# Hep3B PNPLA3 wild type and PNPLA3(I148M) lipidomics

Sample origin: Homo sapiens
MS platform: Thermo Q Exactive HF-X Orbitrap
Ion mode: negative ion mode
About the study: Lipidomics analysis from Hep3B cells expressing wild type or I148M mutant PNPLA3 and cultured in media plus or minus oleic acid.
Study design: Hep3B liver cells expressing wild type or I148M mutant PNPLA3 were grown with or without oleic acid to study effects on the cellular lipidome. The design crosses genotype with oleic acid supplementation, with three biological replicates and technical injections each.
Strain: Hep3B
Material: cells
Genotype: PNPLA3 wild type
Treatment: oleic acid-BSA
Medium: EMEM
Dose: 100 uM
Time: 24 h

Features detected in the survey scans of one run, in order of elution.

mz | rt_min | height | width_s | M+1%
1640.1824 | 12.51 | 2.2e5 | 3 | -
1606.1221 | 12.52 | 2.7e5 | 5 | -
1569.1667 | 12.54 | 2.3e5 | 4 | -
201.3945 | 12.55 | 4.1e5 | 14 | -
201.3999 | 12.55 | 3.7e5 | 16 | -
1527.1190 | 12.55 | 2.7e5 | 9 | -
302.8289 | 12.55 | 2.6e5 | 9 | -
805.1394 | 12.58 | 4.1e5 | 9 | -
779.5213 | 12.58 | 2.8e5 | 7 | -
1526.1148 | 12.59 | 3.7e5 | 5 | -
796.5481 | 12.59 | 3.5e5 | 12 | -
744.5194 | 12.59 | 2.8e5 | 9 | -
858.5274 | 12.61 | 3.8e5 | 6 | -
1659.1597 | 12.65 | 3.8e5 | 12 | -
886.6100 | 12.65 | 3.0e5 | 3 | -
824.6508 | 12.67 | 2.9e5 | 15 | -
302.8323 | 12.67 | 2.2e5 | 9 | -
207.8986 | 12.68 | 2.5e5 | 16 | -
207.9039 | 12.70 | 2.2e5 | 13 | -
207.6475 | 12.71 | 3.9e5 | 16 | -
207.6534 | 12.71 | 3.8e5 | 16 | -
805.9920 | 12.72 | 2.7e5 | 8 | -
832.0278 | 12.74 | 3.6e5 | 10 | -
831.1413 | 12.74 | 3.0e5 | 13 | -
831.1595 | 12.75 | 3.6e5 | 12 | 187
847.5831 | 12.75 | 3.0e5 | 7 | -
1684.1702 | 12.75 | 2.2e5 | 5 | 127
838.6279 | 12.75 | 2.1e5 | 15 | -
944.5753 | 12.75 | 1.6e5 | 7 | -
1650.1595 | 12.77 | 2.6e5 | 3 | -
830.4196 | 12.77 | 2.6e5 | 6 | -
1620.1964 | 12.77 | 2.3e5 | 10 | -
214.4479 | 12.78 | 4.0e5 | 12 | -
710.9666 | 12.78 | 2.4e5 | 6 | -
722.1484 | 12.78 | 2.3e5 | 6 | -
846.4795 | 12.80 | 2.3e5 | 6 | -
249.9779 | 12.80 | 1.2e5 | 10 | -
1436.0588 | 12.83 | 2.7e5 | 3 | -
860.5916 | 12.84 | 2.6e5 | 3 | -
212.9787 | 12.84 | 1.8e5 | 8 | -
755.5435 | 12.85 | 2.7e5 | 16 | -
311.1684 | 12.85 | 1.5e5 | 9 | -
742.6840 | 12.87 | 2.6e5 | 8 | -
281.2489 | 12.87 | 2.3e5 | 15 | -
1597.1202 | 12.87 | 2.3e5 | 8 | -
1570.1036 | 12.87 | 1.8e5 | 7 | -
302.8328 | 12.87 | 1.6e5 | 9 | -
742.4168 | 12.88 | 4.0e5 | 8 | -
743.9211 | 12.91 | 4.1e5 | 7 | -
749.4874 | 12.91 | 3.8e5 | 7 | -
826.5012 | 12.91 | 3.1e5 | 6 | -
1579.1513 | 12.91 | 2.7e5 | 14 | -
806.5396 | 12.91 | 2.2e5 | 7 | -
878.5123 | 12.93 | 2.6e5 | 7 | -
781.5604 | 12.97 | 2.6e5 | 7 | -
803.5657 | 12.97 | 1.9e5 | 67 | -
1533.0756 | 12.98 | 2.1e5 | 4 | -
1539.1042 | 12.98 | 1.3e5 | 5 | -
709.6463 | 13.00 | 3.7e5 | 18 | -
214.4473 | 13.01 | 3.8e5 | 9 | -
1576.1320 | 13.01 | 2.8e5 | 10 | 90
829.5366 | 13.01 | 2.2e5 | 6 | -
704.5216 | 13.01 | 1.5e5 | 5 | -
1514.0999 | 13.01 | 1.3e5 | 10 | -
767.1342 | 13.03 | 3.8e5 | 7 | -
772.8018 | 13.03 | 2.7e5 | 8 | -
1485.0694 | 13.03 | 2.7e5 | 10 | -
303.2326 | 13.03 | 2.2e5 | 8 | -
761.3858 | 13.04 | 4.0e5 | 7 | -
902.5156 | 13.04 | 3.9e5 | 13 | -
850.5009 | 13.04 | 3.8e5 | 10 | 58
760.3533 | 13.04 | 2.9e5 | 6 | -
701.5855 | 13.04 | 2.6e5 | 7 | -
731.6211 | 13.04 | 2.1e5 | 16 | -
913.5821 | 13.06 | 3.4e5 | 6 | 72
664.5155 | 13.07 | 3.1e5 | 5 | -
1484.0692 | 13.07 | 2.6e5 | 9 | -
481.3321 | 13.07 | 2.0e5 | 26 | -
649.5141 | 13.07 | 2.0e5 | 30 | -
903.5169 | 13.08 | 2.7e5 | 5 | -
1075.8862 | 13.08 | 1.9e5 | 7 | -
302.8321 | 13.08 | 1.7e5 | 5 | -
473.2822 | 13.10 | 2.2e5 | 16 | -
760.5148 | 13.10 | 1.3e5 | 37 | -
808.5888 | 13.10 | 1.1e5 | 10 | -
784.5114 | 13.11 | 2.4e5 | 8 | -
652.5130 | 13.11 | 1.7e5 | 5 | -
802.6139 | 13.11 | 1.1e5 | 8 | -
1045.8588 | 13.11 | 8.2e4 | 16 | -
1618.1898 | 13.11 | 6.5e4 | 15 | -
702.5881 | 13.13 | 9.1e4 | 7 | -
826.5608 | 13.14 | 2.7e5 | 13 | 63
1327.8102 | 13.14 | 2.1e5 | 5 | 63
900.5847 | 13.14 | 1.7e5 | 25 | -
874.5703 | 13.14 | 1.5e5 | 13 | -
1590.1673 | 13.14 | 1.4e5 | 10 | -
934.5345 | 13.14 | 1.1e5 | 24 | 60
727.5996 | 13.14 | 6.3e4 | 7 | -
828.5750 | 13.16 | 1.9e5 | 33 | -
830.5001 | 13.16 | 1.6e5 | 17 | -
